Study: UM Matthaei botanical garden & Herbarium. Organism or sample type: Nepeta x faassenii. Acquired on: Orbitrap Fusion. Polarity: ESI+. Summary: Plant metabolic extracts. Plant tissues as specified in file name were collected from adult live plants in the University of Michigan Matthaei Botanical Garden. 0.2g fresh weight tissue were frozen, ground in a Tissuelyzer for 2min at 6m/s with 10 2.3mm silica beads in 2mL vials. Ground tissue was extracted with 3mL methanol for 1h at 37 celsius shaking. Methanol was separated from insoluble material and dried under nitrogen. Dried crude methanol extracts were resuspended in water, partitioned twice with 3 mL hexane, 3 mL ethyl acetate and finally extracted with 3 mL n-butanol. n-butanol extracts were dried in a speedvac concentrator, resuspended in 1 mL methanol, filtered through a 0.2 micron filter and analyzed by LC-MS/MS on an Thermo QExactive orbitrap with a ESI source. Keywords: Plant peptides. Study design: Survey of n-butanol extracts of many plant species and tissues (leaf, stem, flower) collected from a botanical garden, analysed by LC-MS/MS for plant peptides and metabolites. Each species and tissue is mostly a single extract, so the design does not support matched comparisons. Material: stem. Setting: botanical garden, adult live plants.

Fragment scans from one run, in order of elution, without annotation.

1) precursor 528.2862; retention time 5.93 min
mass/charge	72.0247	120.0796	134.0966	167.2151	199.1227	296.6993	335.2115	336.1721	336.2106	336.2755	363.2071	381.2171	458.1299	528.2840
I(rel)	0.026	0.034	0.147	0.029	0.035	0.032	0.342	0.058	0.112	0.033	0.046	0.085	0.034	1.000

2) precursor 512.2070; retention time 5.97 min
mass/charge	135.0806	136.0618	149.0694	192.0875	227.0834	476.2287	512.2055
I(rel)	0.007	0.111	0.008	0.006	0.014	0.140	1.000

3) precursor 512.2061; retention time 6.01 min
mass/charge	79.8839	82.9129	85.8997	136.0614	185.0807	313.9582	336.1582	336.1925	476.2291	479.9189	512.2058
I(rel)	0.037	0.043	0.042	0.061	0.046	0.042	0.053	0.108	0.113	0.047	1.000

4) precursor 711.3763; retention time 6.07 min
mass/charge	82.8951	82.9028	129.0008	184.0225	224.9545	249.1922	267.0675	285.0769	336.1529	336.1905	336.2396	347.1306	365.1390	383.1516	413.0454	473.4170	602.6017	642.6970
I(rel)	0.045	0.074	0.042	0.047	0.063	0.047	1.000	0.275	0.104	0.154	0.049	0.203	0.187	0.657	0.052	0.054	0.060	0.068

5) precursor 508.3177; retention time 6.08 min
mass/charge	82.9031	134.0962	315.2432	336.1658	336.2057	349.2286	361.2464	395.2314	443.9756	508.3165
I(rel)	0.026	0.149	0.093	0.052	0.045	0.145	0.029	0.036	0.027	1.000

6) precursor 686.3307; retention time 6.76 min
mass/charge	120.9904	136.0614	238.1513	289.7612	439.8348	458.2207	476.2287	488.0665	494.2386	556.1968	612.2540	686.3325
I(rel)	0.057	0.067	0.052	0.053	0.063	0.114	0.303	0.063	0.073	0.066	0.069	1.000

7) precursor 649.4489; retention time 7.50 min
mass/charge	59.0499	131.1068	177.0882	179.1041	193.1196	207.0988	223.1300	251.1247	253.1406	267.1560	269.1718	283.1505	293.1730	297.1668	299.1824	339.2146	369.2241	433.2746
I(rel)	0.036	0.047	0.938	0.010	0.352	0.531	1.000	0.020	0.628	0.012	0.073	0.042	0.013	0.027	0.093	0.017	0.049	0.011

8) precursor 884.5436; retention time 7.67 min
mass/charge	473.1966	474.2042	506.2304	517.2236	530.2302	533.2178	534.2251	545.2181	546.2231	547.2339	562.2571	573.2131	574.2193	605.2391	606.2460	607.2542	852.5175	884.5432
I(rel)	0.031	0.041	0.027	0.036	0.030	0.193	0.099	0.383	0.036	0.128	0.079	0.016	0.048	0.401	0.317	0.079	0.081	1.000

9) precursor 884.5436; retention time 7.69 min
mass/charge	473.1967	474.2045	506.2301	517.2233	530.2310	533.2177	534.2251	545.2181	546.2234	547.2340	562.2572	574.2197	605.2390	606.2460	607.2548	608.2596	852.5176	884.5433
I(rel)	0.027	0.032	0.023	0.034	0.032	0.189	0.092	0.340	0.036	0.123	0.071	0.046	0.365	0.297	0.078	0.018	0.073	1.000

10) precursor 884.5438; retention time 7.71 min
mass/charge	473.1961	474.2043	506.2302	517.2231	530.2297	533.2175	534.2247	545.2178	546.2235	547.2336	562.2571	574.2196	605.2388	606.2458	607.2538	608.2580	852.5167	884.5428
I(rel)	0.028	0.035	0.025	0.030	0.028	0.172	0.086	0.331	0.035	0.129	0.076	0.046	0.369	0.288	0.072	0.019	0.070	1.000

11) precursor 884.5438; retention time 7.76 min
mass/charge	473.1968	474.2039	506.2311	517.2229	530.2298	533.2173	534.2248	545.2177	546.2225	547.2334	562.2567	574.2197	605.2387	606.2457	607.2538	608.2585	852.5173	884.5428
I(rel)	0.031	0.037	0.028	0.034	0.029	0.186	0.095	0.351	0.035	0.131	0.077	0.051	0.380	0.293	0.078	0.020	0.076	1.000

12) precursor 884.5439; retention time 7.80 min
mass/charge	473.1961	474.2042	506.2305	517.2224	530.2317	533.2177	534.2247	545.2179	546.2227	547.2336	562.2570	573.2116	574.2199	605.2390	606.2458	607.2544	852.5173	884.5430
I(rel)	0.030	0.033	0.028	0.034	0.032	0.194	0.088	0.344	0.032	0.128	0.075	0.019	0.045	0.377	0.293	0.078	0.078	1.000

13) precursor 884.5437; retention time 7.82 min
mass/charge	473.1965	474.2042	506.2312	517.2227	530.2302	533.2175	534.2247	545.2178	546.2231	547.2333	562.2570	574.2198	605.2388	606.2458	607.2538	608.2575	852.5164	884.5428
I(rel)	0.031	0.035	0.027	0.034	0.030	0.184	0.098	0.354	0.029	0.140	0.072	0.045	0.382	0.299	0.086	0.020	0.076	1.000

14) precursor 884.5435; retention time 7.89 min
mass/charge	473.1963	474.2047	506.2305	517.2236	530.2299	533.2176	534.2249	545.2181	546.2231	547.2338	562.2569	574.2198	605.2391	606.2459	607.2543	608.2570	852.5175	884.5432
I(rel)	0.028	0.033	0.030	0.036	0.031	0.184	0.091	0.359	0.029	0.134	0.072	0.043	0.371	0.287	0.084	0.019	0.077	1.000

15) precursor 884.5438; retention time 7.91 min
mass/charge	473.1958	474.2046	506.2300	517.2231	530.2311	533.2177	534.2245	545.2180	546.2237	547.2338	562.2573	573.2123	574.2195	605.2390	606.2460	607.2545	852.5172	884.5431
I(rel)	0.028	0.037	0.030	0.035	0.031	0.183	0.091	0.349	0.033	0.123	0.073	0.018	0.043	0.380	0.296	0.073	0.073	1.000

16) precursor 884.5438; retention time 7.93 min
mass/charge	473.1960	474.2043	506.2310	517.2238	530.2305	533.2175	534.2252	545.2179	546.2239	547.2335	562.2571	574.2203	605.2389	606.2460	607.2542	608.2565	852.5171	884.5430
I(rel)	0.029	0.033	0.025	0.032	0.027	0.183	0.086	0.350	0.031	0.127	0.072	0.044	0.348	0.283	0.069	0.017	0.080	1.000

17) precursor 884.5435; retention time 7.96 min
mass/charge	473.1960	474.2038	506.2311	517.2224	530.2316	533.2172	534.2244	545.2178	546.2226	547.2335	562.2569	573.2122	574.2191	605.2388	606.2458	607.2537	852.5172	884.5428
I(rel)	0.032	0.036	0.025	0.032	0.029	0.208	0.100	0.354	0.030	0.119	0.074	0.015	0.044	0.381	0.291	0.071	0.079	1.000

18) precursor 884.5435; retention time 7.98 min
mass/charge	473.1971	474.2040	506.2305	517.2225	530.2321	533.2174	534.2245	545.2178	546.2224	547.2336	562.2570	573.2134	574.2198	605.2389	606.2459	607.2539	852.5168	884.5430
I(rel)	0.027	0.036	0.024	0.031	0.028	0.180	0.090	0.353	0.029	0.120	0.067	0.017	0.045	0.368	0.283	0.060	0.073	1.000

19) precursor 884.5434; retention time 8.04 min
mass/charge	473.1964	474.2045	506.2296	517.2228	530.2311	533.2175	534.2249	545.2180	546.2239	547.2335	562.2568	573.2125	574.2197	605.2390	606.2459	607.2542	852.5176	884.5432
I(rel)	0.027	0.035	0.023	0.030	0.027	0.184	0.089	0.350	0.029	0.118	0.071	0.018	0.046	0.378	0.273	0.061	0.074	1.000

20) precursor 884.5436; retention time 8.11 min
mass/charge	473.1965	474.2035	506.2304	517.2227	530.2308	533.2173	534.2245	545.2178	546.2232	547.2337	562.2568	573.2134	574.2198	605.2388	606.2459	607.2544	852.5162	884.5430
I(rel)	0.030	0.033	0.026	0.029	0.030	0.182	0.086	0.326	0.027	0.109	0.069	0.015	0.043	0.357	0.268	0.058	0.070	1.000

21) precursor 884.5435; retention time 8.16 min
mass/charge	473.1953	474.2039	506.2308	517.2227	530.2307	533.2176	534.2244	545.2178	546.2233	547.2334	562.2566	573.2095	574.2207	605.2389	606.2458	607.2535	852.5169	884.5430
I(rel)	0.025	0.033	0.028	0.028	0.024	0.166	0.088	0.325	0.027	0.104	0.073	0.015	0.037	0.352	0.266	0.058	0.076	1.000

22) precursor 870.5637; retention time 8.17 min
mass/charge	459.2176	460.2242	492.2518	516.2528	519.2386	520.2464	531.2383	532.2458	533.2547	534.2578	548.2779	560.2414	591.2596	592.2668	593.2747	594.2794	838.5390	870.5631
I(rel)	0.031	0.028	0.028	0.015	0.127	0.087	0.122	0.012	0.077	0.012	0.057	0.020	0.114	0.268	0.090	0.030	0.034	1.000

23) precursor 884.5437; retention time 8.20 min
mass/charge	473.1963	474.2038	506.2308	517.2228	530.2302	533.2174	534.2245	545.2180	546.2233	547.2335	562.2566	573.2130	574.2201	605.2390	606.2458	607.2543	852.5175	884.5431
I(rel)	0.028	0.032	0.027	0.031	0.030	0.188	0.090	0.338	0.026	0.120	0.080	0.015	0.044	0.369	0.282	0.064	0.075	1.000

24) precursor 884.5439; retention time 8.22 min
mass/charge	473.1966	474.2040	506.2314	517.2225	530.2314	533.2174	534.2242	545.2178	546.2226	547.2334	562.2565	573.2134	574.2198	605.2389	606.2457	607.2538	852.5172	884.5428
I(rel)	0.031	0.036	0.030	0.030	0.027	0.180	0.091	0.351	0.031	0.126	0.065	0.017	0.041	0.366	0.290	0.064	0.077	1.000

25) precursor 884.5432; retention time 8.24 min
mass/charge	473.1965	474.2053	506.2307	517.2221	530.2305	533.2175	534.2242	545.2180	546.2226	547.2337	562.2569	573.2136	574.2201	605.2390	606.2460	607.2542	852.5179	884.5429
I(rel)	0.031	0.035	0.025	0.035	0.029	0.180	0.087	0.353	0.032	0.122	0.069	0.018	0.046	0.390	0.305	0.067	0.077	1.000

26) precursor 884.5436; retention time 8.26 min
mass/charge	473.1973	474.2047	506.2304	517.2227	530.2309	533.2177	534.2247	545.2180	546.2244	547.2338	562.2572	574.2197	605.2392	606.2461	607.2537	608.2606	852.5172	884.5433
I(rel)	0.028	0.042	0.027	0.029	0.031	0.183	0.088	0.354	0.035	0.125	0.073	0.049	0.385	0.299	0.066	0.017	0.076	1.000

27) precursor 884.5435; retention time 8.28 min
mass/charge	473.1948	474.2037	506.2311	517.2228	530.2305	533.2175	534.2248	545.2180	546.2238	547.2333	562.2568	573.2109	574.2201	605.2389	606.2459	607.2540	852.5168	884.5429
I(rel)	0.028	0.034	0.026	0.032	0.024	0.175	0.085	0.314	0.025	0.108	0.074	0.017	0.041	0.350	0.271	0.066	0.071	1.000

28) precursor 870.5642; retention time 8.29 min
mass/charge	459.2178	460.2243	492.2531	516.2518	519.2388	520.2461	531.2385	532.2429	533.2540	534.2562	548.2780	560.2425	591.2599	592.2670	593.2747	594.2791	838.5367	870.5634
I(rel)	0.033	0.021	0.029	0.013	0.121	0.084	0.120	0.014	0.078	0.015	0.061	0.018	0.114	0.270	0.100	0.036	0.031	1.000

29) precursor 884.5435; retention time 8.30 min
mass/charge	473.1966	474.2039	506.2308	517.2234	530.2307	533.2172	534.2245	545.2178	546.2233	547.2335	562.2571	573.2114	574.2197	605.2388	606.2460	607.2541	852.5172	884.5429
I(rel)	0.033	0.033	0.025	0.032	0.031	0.187	0.089	0.350	0.030	0.120	0.073	0.019	0.045	0.357	0.289	0.068	0.073	1.000

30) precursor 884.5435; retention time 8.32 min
mass/charge	473.1962	474.2037	506.2304	517.2226	530.2303	533.2176	534.2247	545.2180	546.2225	547.2337	562.2570	573.2115	574.2197	605.2391	606.2460	607.2541	852.5169	884.5431
I(rel)	0.027	0.035	0.029	0.028	0.027	0.190	0.094	0.346	0.027	0.123	0.074	0.017	0.039	0.355	0.274	0.066	0.074	1.000

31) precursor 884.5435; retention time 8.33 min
mass/charge	473.1959	474.2039	506.2302	517.2231	530.2302	533.2173	534.2245	545.2179	546.2233	547.2333	562.2569	573.2120	574.2200	605.2388	606.2460	607.2544	852.5173	884.5428
I(rel)	0.026	0.034	0.028	0.033	0.026	0.189	0.093	0.354	0.027	0.118	0.072	0.016	0.043	0.370	0.273	0.069	0.075	1.000

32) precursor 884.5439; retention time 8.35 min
mass/charge	473.1963	474.2040	506.2306	517.2231	530.2313	533.2175	534.2247	545.2180	546.2244	547.2336	562.2574	573.2127	574.2204	605.2389	606.2462	607.2538	852.5178	884.5430
I(rel)	0.030	0.035	0.028	0.034	0.028	0.186	0.092	0.362	0.026	0.120	0.072	0.018	0.038	0.369	0.274	0.065	0.077	1.000

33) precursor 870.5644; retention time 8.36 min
mass/charge	459.2177	460.2253	492.2516	505.2228	516.2495	519.2386	520.2461	531.2388	533.2543	534.2586	548.2776	560.2424	591.2597	592.2668	593.2744	594.2775	838.5376	870.5634
I(rel)	0.029	0.022	0.023	0.009	0.011	0.110	0.083	0.115	0.066	0.015	0.051	0.017	0.111	0.253	0.083	0.028	0.029	1.000

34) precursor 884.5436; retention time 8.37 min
mass/charge	473.1961	474.2036	506.2302	517.2223	530.2305	533.2173	534.2243	545.2178	546.2230	547.2333	562.2568	573.2116	574.2195	605.2387	606.2460	607.2545	852.5169	884.5428
I(rel)	0.030	0.037	0.029	0.031	0.032	0.185	0.090	0.346	0.028	0.115	0.078	0.020	0.039	0.371	0.282	0.066	0.077	1.000

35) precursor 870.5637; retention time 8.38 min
mass/charge	459.2170	460.2249	492.2508	516.2510	519.2385	520.2463	531.2384	532.2452	533.2543	534.2563	548.2776	560.2393	591.2592	592.2667	593.2751	594.2787	838.5417	870.5632
I(rel)	0.028	0.023	0.022	0.012	0.113	0.081	0.112	0.012	0.065	0.012	0.058	0.015	0.107	0.251	0.084	0.031	0.029	1.000

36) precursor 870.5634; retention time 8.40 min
mass/charge	459.2170	460.2242	492.2510	516.2499	519.2383	520.2464	531.2387	532.2474	533.2542	534.2573	548.2779	560.2396	591.2594	592.2667	593.2747	594.2780	838.5397	870.5632
I(rel)	0.033	0.024	0.030	0.013	0.114	0.084	0.113	0.009	0.069	0.012	0.068	0.016	0.109	0.247	0.081	0.032	0.031	1.000

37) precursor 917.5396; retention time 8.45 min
mass/charge	517.2228	535.2336	545.2171	551.2258	552.2352	561.2128	579.2200	593.2385	595.2545	607.2491	611.2520	620.2189	621.2327	639.2428	746.1710	889.5402	899.5306	917.5458
I(rel)	0.259	0.185	0.043	0.234	0.459	0.125	0.285	0.043	0.173	0.054	0.119	0.074	0.457	1.000	0.031	0.035	0.220	0.107

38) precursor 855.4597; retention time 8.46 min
mass/charge	201.0069	264.9685	282.9792	300.9893	305.9956	313.2734	317.1789	335.1879	335.2576	341.0215	359.0302	373.2046	577.2347	595.2466	599.2191	617.2286	618.2609	855.4584
I(rel)	0.039	0.098	0.362	0.181	0.039	0.172	0.123	0.036	0.147	0.058	0.034	0.033	0.939	0.154	0.834	0.112	0.078	1.000

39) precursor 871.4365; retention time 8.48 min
mass/charge	298.9518	313.2733	333.1507	335.2574	336.9671	354.9776	372.9881	385.2034	407.1873	533.2541	573.4874	592.2684	593.2767	611.2177	615.1915	633.2019	652.2426	871.4351
I(rel)	0.086	0.281	0.423	0.197	0.047	0.109	0.260	0.038	0.108	0.422	0.041	0.338	1.000	0.418	0.261	0.285	0.036	0.151

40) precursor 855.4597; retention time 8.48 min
mass/charge	81.0703	93.0704	95.0859	264.9685	282.9794	283.0178	300.9895	313.2726	317.1790	335.2570	335.2933	577.2341	595.2444	599.2196	617.2311	618.2598	768.0667	855.4587
I(rel)	0.044	0.044	0.060	0.090	0.333	0.128	0.182	0.177	0.157	0.167	0.046	0.940	0.101	0.872	0.051	0.087	0.054	1.000

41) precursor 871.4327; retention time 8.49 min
mass/charge	198.9683	262.9307	280.9410	298.9515	313.2733	333.1507	335.2576	336.9676	354.9772	372.9882	385.2029	407.1879	533.2553	592.2674	593.2790	611.2170	615.1913	633.2016
I(rel)	0.111	0.103	0.062	0.205	0.692	1.000	0.451	0.127	0.219	0.528	0.063	0.174	0.204	0.174	0.456	0.432	0.263	0.235

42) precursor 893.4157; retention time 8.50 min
mass/charge	81.0704	198.9689	262.9302	280.9397	294.9591	298.9518	313.2721	331.1333	333.1507	335.2577	336.9677	354.9773	372.9882	407.1866	449.1972	473.2041	615.1917	633.2038
I(rel)	0.031	0.050	0.068	0.035	0.036	0.154	0.036	0.045	1.000	0.652	0.068	0.211	0.322	0.225	0.042	0.038	0.447	0.290

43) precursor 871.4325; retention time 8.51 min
mass/charge	198.9684	262.9297	280.9420	298.9518	313.2736	333.1507	335.2579	336.9672	354.9778	372.9886	385.2038	407.1879	533.2563	592.2671	593.2836	611.2174	615.1920	633.2030
I(rel)	0.082	0.080	0.074	0.190	0.627	1.000	0.414	0.108	0.231	0.514	0.073	0.202	0.117	0.099	0.206	0.439	0.234	0.256

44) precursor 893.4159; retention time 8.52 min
mass/charge	198.9685	273.0073	279.2369	280.9428	298.9536	333.1509	335.2572	336.2596	336.9682	354.9758	372.9884	407.1883	595.4704	597.1822	615.1925	633.2029	678.4610
I(rel)	0.083	0.032	0.030	0.041	0.174	1.000	0.604	0.038	0.064	0.215	0.315	0.196	0.043	0.038	0.366	0.273	0.033

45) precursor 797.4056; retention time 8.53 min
mass/charge	70.9806	226.9399	244.9495	282.9662	311.2578	333.1508	335.2569	336.3924	389.1766	463.1557	469.1432	543.1787	571.4714	670.4993	746.1041
I(rel)	0.028	0.123	0.038	0.201	0.069	1.000	0.036	0.054	0.058	0.134	0.306	0.053	0.128	0.041	0.045

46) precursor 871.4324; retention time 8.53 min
mass/charge	198.9690	262.9300	280.9399	298.9511	313.2734	333.1507	335.2574	336.9683	354.9778	372.9882	385.2032	407.1879	533.2573	593.1910	593.2849	611.2175	615.1923	633.2010
I(rel)	0.105	0.099	0.079	0.219	0.677	1.000	0.432	0.125	0.218	0.622	0.066	0.194	0.072	0.070	0.103	0.438	0.234	0.272

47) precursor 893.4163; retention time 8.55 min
mass/charge	109.1012	164.7991	267.0115	298.9522	333.1512	335.2581	336.9647	354.9792	372.9882	393.2483	407.1869	494.7443	615.1918	633.2023	718.8917
I(rel)	0.059	0.042	0.045	0.165	1.000	0.540	0.086	0.243	0.341	0.048	0.233	0.047	0.376	0.282	0.049

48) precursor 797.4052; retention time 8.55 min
mass/charge	82.9138	147.1642	184.0737	226.9396	282.9668	333.1506	336.3542	336.3889	389.1771	463.1536	469.1436	545.1320	571.4728	665.8999	709.3446	746.2523
I(rel)	0.041	0.038	0.047	0.151	0.196	1.000	0.086	0.076	0.061	0.202	0.318	0.042	0.081	0.047	0.052	0.059

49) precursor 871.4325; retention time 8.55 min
mass/charge	198.9688	262.9302	280.9412	298.9514	313.2732	333.1509	335.2576	336.9666	354.9777	372.9882	385.2026	407.1875	533.2540	593.1950	593.2789	611.2181	615.1925	633.2018
I(rel)	0.098	0.082	0.081	0.212	0.725	1.000	0.445	0.107	0.192	0.534	0.067	0.201	0.060	0.095	0.072	0.420	0.235	0.286

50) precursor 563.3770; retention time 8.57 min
mass/charge	131.1067	150.9960	152.0803	177.0883	193.1196	207.0987	223.1301	251.1659	253.1407	283.1516	299.1839	329.1915	471.1584
I(rel)	0.048	0.039	0.038	1.000	0.111	0.977	0.558	0.049	0.728	0.260	0.050	0.257	0.040

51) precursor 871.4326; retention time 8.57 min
mass/charge	198.9687	262.9312	280.9412	298.9522	313.2731	333.1509	335.2575	336.9670	354.9780	372.9883	385.2020	407.1890	573.4879	593.2071	593.2862	611.2186	615.1945	633.2015
I(rel)	0.084	0.083	0.071	0.202	0.692	1.000	0.495	0.114	0.283	0.564	0.047	0.198	0.059	0.082	0.053	0.497	0.246	0.265

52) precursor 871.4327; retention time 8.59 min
mass/charge	198.9690	262.9311	270.9568	280.9409	298.9522	313.2733	333.1507	335.2575	336.9677	354.9781	372.9881	407.1878	573.4894	593.2769	611.2181	615.1893	633.2014	747.5274
I(rel)	0.090	0.110	0.053	0.062	0.204	0.705	1.000	0.460	0.121	0.259	0.559	0.259	0.065	0.071	0.457	0.271	0.296	0.058

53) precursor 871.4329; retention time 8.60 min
mass/charge	198.9688	262.9307	280.9411	298.9509	313.2734	329.1779	333.1506	335.2573	336.9673	354.9792	372.9881	407.1878	549.0853	573.4934	593.2031	611.2162	615.1967	633.2011
I(rel)	0.100	0.073	0.060	0.239	0.747	0.056	1.000	0.468	0.136	0.245	0.575	0.182	0.051	0.051	0.062	0.435	0.207	0.270

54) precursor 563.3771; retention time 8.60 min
mass/charge	71.0474	76.0262	110.0230	115.8491	131.1071	177.0882	193.1197	207.0988	223.1304	253.1403	261.1925	283.1515	299.1822	312.1549	329.1927	336.2883	336.3279	336.3937
I(rel)	0.038	0.039	0.040	0.045	0.051	0.874	0.128	1.000	0.420	0.645	0.050	0.180	0.080	0.045	0.171	0.097	0.154	0.041

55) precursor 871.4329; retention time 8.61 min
mass/charge	198.9688	262.9308	298.9512	313.2735	333.1512	335.2573	336.9673	354.9767	372.9893	385.2048	407.1881	418.0445	593.2813	611.2182	615.1913	633.2043	801.3891	803.7682
I(rel)	0.129	0.075	0.278	0.710	1.000	0.542	0.191	0.202	0.639	0.105	0.194	0.067	0.076	0.584	0.265	0.274	0.096	0.072

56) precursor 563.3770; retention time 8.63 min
mass/charge	112.0507	175.8654	177.0884	193.1186	207.0987	223.1299	245.7437	253.1408	283.1515	323.1320	329.1939	336.3425	336.3857	369.2270	545.1265
I(rel)	0.056	0.061	0.985	0.108	1.000	0.521	0.057	0.741	0.203	0.061	0.187	0.090	0.217	0.073	0.071

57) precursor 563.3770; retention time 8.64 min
mass/charge	82.9134	84.0143	133.8927	177.0883	181.9172	193.1186	198.9461	207.0988	223.1299	253.1409	283.1510	329.1930	336.3096	485.6646	549.0745	556.4615
I(rel)	0.069	0.057	0.054	0.963	0.061	0.128	0.055	1.000	0.456	0.773	0.217	0.163	0.305	0.064	0.076	0.061
